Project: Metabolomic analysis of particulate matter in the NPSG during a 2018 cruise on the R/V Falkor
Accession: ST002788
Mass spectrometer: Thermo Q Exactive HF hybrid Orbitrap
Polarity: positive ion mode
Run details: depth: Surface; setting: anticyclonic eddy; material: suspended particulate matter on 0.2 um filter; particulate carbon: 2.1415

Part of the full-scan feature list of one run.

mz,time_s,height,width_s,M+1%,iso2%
122.072,552,1.6e5,8,-,-
720.056,552,1.4e5,50,-,-
364.552,552,1.4e5,33,-,-
90.092,552,1.1e5,15,-,-
367.547,552,8.6e4,32,-,-
363.553,552,7.6e4,41,-,-
60.082,552,7.5e4,7,-,-
105.104,552,7.4e4,5,-,-
175.108,552,7.0e4,14,-,-
148.061,552,6.6e4,6,-,-
247.058,552,4.4e4,26,-,-
238.984,552,4.0e4,28,-,-
380.228,552,3.6e4,8,-,-
314.544,553,7.1e4,31,-,-
234.041,553,5.9e4,63,-,-
140.082,553,5.5e4,13,-,-
874.572,553,5.4e4,21,-,-
183.161,553,5.2e4,19,-,-
872.575,553,4.1e4,26,-,-
823.066,554,4.0e4,26,-,-
760.028,555,8.3e4,44,-,-
759.028,555,6.8e4,29,-,-
161.063,555,5.6e4,15,-,-
873.573,555,5.6e4,30,-,-
666.054,555,5.0e4,34,-,-
710.570,555,4.9e4,33,-,-
346.038,555,4.4e4,31,-,-
227.326,555,4.0e4,9,-,-
194.070,555,3.9e4,21,-,-
365.550,556,2.0e5,28,-,-
604.065,556,1.9e5,22,-,-
549.065,556,1.7e5,23,-,-
184.145,556,1.6e5,6,-,-
664.058,556,1.5e5,33,-,-
713.567,556,1.4e5,24,-,-
505.048,556,1.4e5,33,-,-
870.080,556,1.3e5,21,-,-
554.557,556,1.0e5,28,-,-
472.556,556,1.0e5,29,-,-
611.054,556,7.7e4,37,-,-
580.558,556,5.0e4,12,-,-
156.033,556,4.6e4,18,-,-
817.076,556,3.9e4,22,-,-
368.546,556,3.8e4,20,-,-
418.554,557,2.7e5,32,-,-
872.077,557,2.5e5,29,-,-
337.051,557,2.0e5,39,-,-
871.078,557,1.9e5,23,-,-
312.547,557,1.8e5,32,-,-
289.041,557,1.8e5,51,-,-
557.053,557,1.5e5,27,-,-
313.546,557,1.1e5,35,-,-
421.549,557,1.0e5,25,-,-
140.107,557,8.8e4,7,-,-
551.561,557,8.6e4,27,-,-
165.114,557,4.4e4,16,-,-
875.072,558,2.6e5,25,81,51
417.555,558,2.0e5,30,-,-
366.549,558,1.7e5,28,-,-
397.045,558,1.5e5,44,-,-
310.550,558,1.5e5,20,-,-
714.566,558,1.4e5,25,-,-
712.568,558,1.4e5,24,-,-
449.048,558,1.3e5,31,-,-
232.044,558,1.3e5,55,-,-
71.038,558,1.2e5,44,-,-
452.045,558,1.1e5,51,-,-
821.069,558,6.6e4,23,-,-
762.025,558,6.6e4,33,-,-
470.559,558,6.5e4,22,-,-
610.055,558,6.2e4,32,-,-
390.055,558,5.6e4,18,-,-
550.562,558,5.0e4,29,-,-
90.061,558,4.6e4,33,-,-
601.069,558,4.3e4,23,-,-
526.557,558,4.2e4,20,-,-
361.506,558,4.2e4,18,-,-
603.016,558,4.1e4,9,-,-
166.098,558,3.8e4,27,-,-
873.075,559,2.9e5,30,-,-
419.552,559,2.8e5,34,-,-
420.550,559,2.1e5,31,-,-
86.097,559,1.7e5,5,-,-
341.045,559,1.7e5,48,-,-
110.060,559,1.2e5,6,-,-
711.570,559,1.1e5,18,-,-
134.118,559,9.2e4,6,-,-
131.118,559,9.2e4,5,-,-
185.981,559,9.1e4,63,-,-
394.048,559,9.0e4,28,-,-
172.144,559,8.2e4,5,-,-
555.555,559,6.7e4,30,-,-
422.548,559,5.8e4,21,-,-
606.561,559,5.6e4,18,-,-
605.562,559,4.4e4,13,-,-
344.041,560,2.8e5,52,-,-
109.076,560,2.1e5,5,-,-
103.051,560,2.0e5,33,-,-
126.103,560,1.8e5,6,-,-
87.092,560,1.7e5,5,-,-
151.087,560,1.5e5,5,-,-
552.560,560,1.2e5,21,-,-
144.113,560,1.2e5,7,-,-
170.140,560,1.1e5,4,-,-
416.557,560,1.0e5,27,-,-
473.554,560,9.6e4,24,-,-
138.103,560,8.9e4,6,-,-
99.092,560,8.1e4,7,-,-
95.048,560,6.2e4,25,-,-
153.114,560,5.6e4,5,-,-
117.103,560,3.9e4,5,-,-
164.128,561,2.9e5,5,-,-
73.077,561,2.6e5,5,-,-
128.118,561,1.9e5,7,-,-
715.565,561,1.1e5,25,-,-
60.058,561,1.1e5,5,-,-
114.103,561,1.1e5,6,-,-
112.087,561,9.9e4,5,-,-
85.077,561,9.4e4,6,-,-
139.098,561,8.2e4,4,-,-
88.087,561,7.8e4,4,-,-
548.066,561,5.7e4,47,-,-
170.129,561,3.7e4,5,-,-
311.549,562,1.8e5,32,-,-
471.557,562,9.2e4,27,-,-
121.076,562,8.5e4,3,-,-
601.019,562,6.7e4,44,-,-
83.536,562,6.3e4,27,-,-
236.987,562,5.8e4,53,-,-
73.035,562,5.6e4,46,-,-
654.073,562,5.3e4,35,-,-
475.551,562,4.1e4,7,-,-
662.061,563,3.0e5,33,-,-
609.057,563,2.4e5,34,-,-
656.070,563,1.9e5,33,-,-
86.072,563,1.7e5,6,-,-
392.051,563,1.4e5,20,-,-
553.558,563,1.3e5,35,-,-
171.994,563,1.2e5,50,-,-
184.968,563,1.1e5,55,-,-
716.562,563,1.1e5,13,-,-
443.058,563,1.0e5,26,-,-
708.074,563,9.4e4,49,-,-
500.054,563,8.0e4,32,-,-
758.031,563,6.1e4,11,-,-
763.023,563,6.1e4,25,-,-
819.072,563,6.1e4,36,-,-
187.108,563,6.0e4,6,-,-
360.507,563,6.0e4,32,-,-
127.098,563,5.8e4,8,-,-
739.568,563,5.4e4,13,-,-
875.570,563,5.3e4,23,-,-
524.561,563,4.6e4,10,-,-
343.042,563,4.6e4,27,-,-
578.562,563,4.5e4,26,-,-
598.023,563,4.4e4,29,-,-
71.061,563,4.0e4,4,-,-
286.045,563,3.9e4,8,-,-
153.984,564,3.0e5,61,-,-
117.114,564,2.8e5,4,-,-
153.090,564,2.5e5,4,-,-
182.971,564,9.1e4,51,-,-
878.068,564,8.8e4,31,45,-
761.027,564,7.5e4,30,-,-
474.553,564,6.6e4,25,-,-
200.002,564,6.1e4,54,-,-
602.017,564,6.0e4,39,-,-
367.094,564,5.1e4,4,-,-
83.038,564,4.3e4,37,-,-
90.526,564,3.6e4,19,-,-
205.986,565,2.5e5,60,-,-
558.051,565,7.9e4,38,-,-
525.558,565,4.7e4,13,-,-
199.008,565,3.6e4,11,-,-
111.040,565,2.1e5,27,-,-
502.052,565,5.5e4,31,-,-
100.087,565,4.8e4,38,-,-
174.988,567,1.9e5,62,-,-
76.027,567,7.0e4,8,-,-
291.038,567,3.8e4,6,-,-
176.992,568,7.4e4,21,-,-
130.980,568,7.3e4,21,-,-
359.509,568,6.2e4,41,-,-
157.978,568,4.2e4,17,-,-
181.986,569,1.9e5,60,-,-
172.007,569,1.3e5,63,-,-
186.971,569,5.7e4,57,-,-
366.499,569,4.0e4,12,-,-
227.324,569,3.6e4,10,-,-
183.984,570,2.2e5,61,14,-
174.995,570,2.1e5,41,-,-
168.954,570,1.7e5,58,-,-
219.960,570,1.1e5,56,-,-
599.022,570,8.6e4,7,-,-
217.963,570,7.9e4,45,-,-
600.020,570,7.8e4,31,-,-
213.981,570,5.2e4,21,-,-
368.496,570,4.5e4,16,-,-
249.185,570,4.3e4,17,-,-
117.955,571,1.8e5,32,-,-
170.958,571,1.8e5,27,-,-
128.983,571,8.0e4,43,-,-
266.914,571,7.2e4,15,-,-
91.543,571,7.1e4,12,-,-
132.984,571,5.0e4,21,-,-
188.968,571,4.5e4,32,-,-
170.951,571,3.8e4,13,-,-
168.961,572,2.5e5,57,-,-
133.080,572,1.4e5,17,-,-
133.968,572,8.7e4,23,-,-
303.903,572,5.8e4,14,-,-
186.965,572,4.5e4,29,-,-
206.987,572,4.4e4,18,-,-
174.004,572,3.8e4,14,-,-
211.984,573,2.1e5,60,-,-
246.117,573,2.0e5,13,-,-
301.906,573,8.6e4,14,-,-
367.497,573,5.3e4,28,-,-
234.990,573,5.1e4,43,-,-
277.906,573,4.2e4,16,-,-
270.915,573,3.7e4,6,-,-
160.977,573,3.7e4,18,-,-
170.010,574,1.7e5,63,-,-
291.933,574,9.7e4,18,-,-
104.082,574,9.0e4,16,-,-
157.987,574,6.0e4,31,-,-
174.011,574,4.5e4,41,-,-
279.904,574,3.5e4,12,-,-
347.145,576,1.8e5,12,-,-
114.067,576,4.0e4,10,-,-
288.933,577,1.3e5,21,-,-
162.076,577,1.1e5,10,-,-
264.917,577,4.7e4,23,-,-
290.930,578,1.8e5,25,-,-
120.066,578,1.5e5,16,-,-
252.904,578,1.4e5,14,-,-
250.907,578,1.3e5,14,-,-
265.930,578,1.2e5,15,-,-
267.927,578,8.2e4,14,-,-
236.926,578,8.2e4,19,-,-
263.933,578,7.9e4,20,-,-
295.928,578,7.8e4,16,-,-
254.901,578,6.2e4,12,-,-
381.855,578,3.9e4,18,-,-
305.907,578,3.8e4,5,-,-
186.028,578,2.8e5,20,-,-
148.043,578,1.8e5,14,-,-
185.031,578,1.7e5,14,-,-
277.953,578,1.4e5,15,-,-
293.931,578,1.3e5,14,-,-
275.956,578,1.2e5,15,-,-
198.965,578,1.1e5,16,-,-
385.849,578,1.1e5,13,-,-
200.962,578,9.4e4,13,-,-
383.852,578,9.4e4,14,-,-
177.095,578,8.7e4,11,-,-
234.929,578,8.5e4,9,-,-
279.950,578,7.5e4,6,-,-
292.888,578,6.0e4,12,-,-
236.971,578,5.9e4,6,-,-
296.882,578,5.6e4,14,-,-
161.033,578,5.0e4,12,-,-
257.990,579,2.2e5,7,-,-
117.991,579,1.9e5,17,-,-
145.001,579,1.6e5,20,-,-
144.004,579,1.4e5,18,-,-
294.885,579,9.6e4,13,-,-
210.076,579,8.4e4,12,-,-
119.988,579,7.4e4,9,-,-
163.012,579,6.4e4,15,-,-
234.974,579,6.3e4,10,-,-
220.958,579,5.0e4,4,-,-
259.987,580,2.2e5,7,24,-
218.960,580,1.7e5,5,-,-
216.963,580,1.4e5,7,-,-
242.987,580,1.1e5,6,-,-
202.992,580,7.6e4,6,-,-
197.096,580,7.3e4,9,-,-
286.977,580,7.2e4,7,-,-
232.941,580,7.0e4,5,-,-
244.984,580,6.9e4,6,-,-
157.971,580,6.9e4,5,-,-
194.078,580,5.3e4,5,-,-
130.086,581,2.1e5,217,-,-
214.975,581,2.0e5,6,-,-
242.020,581,1.7e5,13,-,-
256.988,581,1.1e5,5,-,-
216.972,581,9.7e4,7,-,-
217.008,581,8.6e4,8,-,-
158.081,581,5.3e4,7,-,-
192.102,581,5.0e4,8,-,-
219.005,581,4.7e4,5,-,-
167.143,581,3.7e4,7,-,-
132.066,582,6.5e4,28,-,-
95.050,582,6.3e4,14,-,-
234.097,582,5.1e4,10,-,-
244.118,582,4.4e4,9,-,-
64.017,583,8.2e4,34,-,-
360.202,583,4.4e4,13,-,-
100.113,583,3.9e4,6,-,-
190.108,584,2.8e5,27,-,-
110.072,584,2.4e5,28,-,-
314.002,584,2.0e5,197,-,-
396.970,584,1.1e5,23,-,-
151.087,584,8.2e4,280,-,-
352.981,584,8.1e4,52,-,-
189.076,584,7.7e4,65,-,-
294.155,584,7.2e4,86,-,-
232.118,584,6.2e4,94,-,-
241.155,584,5.7e4,7,-,-
232.984,584,4.7e4,11,-,-
131.082,584,4.5e4,6,-,-
165.114,584,4.2e4,27,-,-
241.019,585,2.6e5,198,-,-
124.038,585,2.2e5,204,-,-
250.129,585,1.0e5,87,-,-
437.997,585,8.0e4,42,-,-
203.092,585,7.1e4,57,-,-
129.066,585,6.5e4,26,-,-
60.058,586,7.5e4,55,-,-
95.049,586,7.3e4,7,-,-
102.128,586,4.3e4,16,-,-
374.217,586,3.7e4,13,-,-
201.039,587,1.7e5,199,-,-
218.139,587,1.1e5,74,-,-
143.011,587,7.9e4,200,-,-
224.128,587,5.9e4,15,-,-
128.018,587,5.4e4,9,-,-
140.067,587,5.3e4,21,-,-
108.081,587,5.3e4,15,-,-
166.098,587,4.9e4,110,-,-
206.103,588,2.5e5,22,-,-
230.045,588,2.3e5,15,-,-
220.118,588,1.5e5,34,-,-
129.103,588,1.3e5,220,-,-
199.006,588,1.2e5,200,-,-
246.170,588,1.1e5,227,-,-
125.108,588,9.8e4,333,-,-
230.139,588,9.2e4,279,-,-
156.102,588,7.2e4,210,-,-
246.134,588,6.3e4,209,-,-
233.981,588,5.5e4,11,-,-
119.069,588,5.1e4,16,-,-
115.557,588,5.1e4,10,-,-
90.092,588,4.7e4,16,-,-
316.176,588,4.7e4,16,-,-
287.149,588,4.5e4,18,-,-
223.987,588,4.4e4,7,-,-
171.959,588,4.1e4,10,-,-
337.205,588,4.0e4,6,-,-
236.149,588,3.8e4,5,-,-
314.997,589,1.7e5,198,-,-
200.042,589,1.4e5,202,-,-
130.047,589,1.2e5,17,-,-
217.107,589,1.0e5,457,-,-
189.018,589,8.1e4,17,-,-
210.113,589,6.5e4,110,-,-
257.102,589,5.3e4,24,-,-
214.108,589,5.0e4,21,-,-
251.128,589,5.0e4,25,-,-
187.144,589,4.7e4,8,-,-
280.139,589,4.6e4,10,-,-
143.107,589,4.1e4,7,-,-
318.112,589,3.5e4,8,-,-
113.060,589,2.7e5,499,-,-
275.071,589,2.6e5,11,-,-
121.065,589,8.4e4,47,-,-
308.991,589,6.1e4,16,-,-
318.155,589,4.5e4,5,-,-
112.051,589,4.4e4,13,-,-
288.035,589,4.3e4,8,-,-
335.189,589,4.2e4,5,-,-
146.092,590,1.8e5,14,-,-
142.002,590,1.2e5,199,-,-
271.008,590,1.1e5,25,-,-
264.144,590,1.1e5,170,-,-
135.081,590,8.5e4,216,-,-
250.111,590,7.4e4,17,-,-
173.081,590,7.0e4,99,-,-
179.143,590,5.7e4,66,-,-
498.951,590,5.6e4,6,-,-
153.128,590,5.3e4,200,-,-
138.055,590,4.4e4,14,-,-
227.212,590,4.0e4,26,-,-
140.047,590,3.9e4,7,-,-
243.016,590,3.8e4,15,-,-
143.055,591,6.9e4,200,-,-
218.103,591,6.6e4,43,-,-
137.060,591,6.3e4,207,-,-
199.133,591,5.5e4,210,-,-
160.097,591,5.1e4,16,-,-
279.002,591,4.9e4,15,-,-
438.998,591,4.8e4,12,-,-
136.022,591,4.2e4,16,-,-
124.076,592,2.1e5,388,-,-
192.069,592,7.4e4,13,-,-
239.164,592,5.6e4,124,-,-
166.071,593,1.8e5,201,-,-
165.064,593,1.3e5,11,-,-
179.054,593,6.1e4,17,-,-
